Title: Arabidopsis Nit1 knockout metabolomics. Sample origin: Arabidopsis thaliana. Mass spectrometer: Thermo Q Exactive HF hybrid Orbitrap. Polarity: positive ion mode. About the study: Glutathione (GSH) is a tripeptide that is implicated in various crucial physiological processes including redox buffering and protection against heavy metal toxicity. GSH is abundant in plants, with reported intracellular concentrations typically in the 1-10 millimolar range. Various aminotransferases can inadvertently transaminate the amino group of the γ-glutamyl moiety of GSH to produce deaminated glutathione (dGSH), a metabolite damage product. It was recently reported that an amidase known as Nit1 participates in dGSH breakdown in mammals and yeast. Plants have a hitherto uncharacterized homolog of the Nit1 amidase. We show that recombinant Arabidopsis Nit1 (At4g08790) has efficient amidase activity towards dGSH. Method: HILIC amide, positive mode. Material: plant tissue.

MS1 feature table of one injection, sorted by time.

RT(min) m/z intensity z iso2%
8.49 393.1272 6.7e6 - -
8.49 129.0660 2.0e6 - -
8.49 151.1016 1.5e6 - -
8.50 293.1459 5.4e6 - -
8.50 258.0897 8.4e6 - -
8.50 135.0814 7.4e6 - -
8.50 258.0807 2.9e6 - -
8.50 144.9231 1.7e6 - -
8.51 169.0585 3.0e6 - -
8.51 256.9749 2.7e6 - -
8.51 146.5873 2.3e6 - -
8.51 147.5679 2.3e6 - -
8.51 185.0325 1.8e6 - -
8.52 171.0765 5.3e6 - -
8.52 259.2532 2.7e6 - -
8.52 144.9207 2.0e6 - -
8.52 149.2791 1.8e6 - -
8.52 226.1917 1.7e6 - -
8.52 280.1392 1.2e6 - -
8.52 344.0915 8.8e6 - -
8.52 356.1193 4.6e6 - -
8.52 485.1618 2.9e6 - -
8.52 147.1100 2.9e6 - -
8.52 177.0396 2.7e6 - -
8.52 316.1874 2.0e6 - -
8.52 233.0772 1.4e6 - -
8.52 149.2811 1.2e6 - -
8.52 105.1105 1.1e6 - -
8.53 130.0237 1.2e6 - -
8.54 60.0446 4.4e6 - -
8.55 278.1171 3.0e6 - -
8.55 258.2175 1.6e6 - -
8.55 353.1168 1.2e6 - -
8.55 444.1352 1.1e6 - -
8.56 212.1761 8.2e6 1 -
8.56 323.1312 4.6e6 - -
8.56 117.0296 3.8e6 - -
8.56 130.0564 3.5e6 - -
8.56 230.1866 2.5e6 - -
8.56 147.0457 2.1e6 - -
8.56 178.0590 1.6e6 - -
8.56 261.1085 1.5e6 - -
8.56 130.0777 1.4e6 - -
8.56 256.0821 1.2e6 - -
8.56 102.1279 1.0e6 - -
8.57 244.1296 3.5e6 - -
8.57 83.0605 2.1e6 - -
8.57 107.0470 2.0e6 - -
8.57 375.0988 1.4e6 - -
8.57 251.1065 1.1e6 - -
8.58 328.1257 2.4e6 - -
8.58 346.1251 2.4e6 - -
8.58 172.0718 1.4e6 - -
8.58 152.0918 1.3e6 - -
8.59 198.0892 8.1e6 - -
8.59 265.1033 4.8e6 1 -
8.59 266.1238 4.7e6 - -
8.59 199.0441 3.6e6 - -
8.59 118.0864 2.2e6 - -
8.59 457.1124 2.1e6 - -
8.59 448.1665 1.4e6 - -
8.59 221.1137 1.3e6 - -
8.59 296.0662 1.2e6 - -
8.59 294.1662 1.0e6 - -
8.59 231.1455 5.5e6 1 -
8.59 215.0180 2.5e6 - -
8.59 256.1296 2.5e6 - -
8.59 230.1139 2.5e6 - -
8.59 286.2129 2.5e6 - -
8.59 74.0965 2.4e6 - -
8.59 142.0977 1.7e6 - -
8.59 258.1837 1.2e6 - -
8.59 288.1414 1.2e6 - -
8.59 439.1321 1.1e6 - -
8.59 175.1079 1.0e6 - -
8.60 100.0758 6.8e6 - -
8.60 242.1867 2.0e6 - -
8.61 150.0762 8.4e6 - -
8.61 309.1157 3.0e6 - -
8.61 144.0658 1.7e6 - -
8.61 276.1855 1.6e6 - -
8.61 274.0938 1.2e6 - -
8.61 138.5964 9.8e5 - -
8.62 134.0581 8.5e6 - -
8.62 155.0428 5.5e6 - -
8.62 171.0168 3.5e6 - -
8.62 98.0238 3.1e6 - -
8.62 379.1115 1.0e6 - -
8.63 74.0237 7.1e6 - -
8.63 70.0289 4.2e6 - -
8.63 475.1777 2.6e6 - -
8.63 99.0078 1.1e6 - -
8.64 134.9556 1.4e6 - -
8.64 180.0869 7.1e6 - -
8.64 499.1355 4.0e6 - -
8.64 250.0747 3.0e6 - -
8.64 268.0854 2.7e6 - -
8.64 365.1060 2.4e6 - -
8.64 360.1399 2.3e6 - -
8.64 157.0609 1.5e6 - -
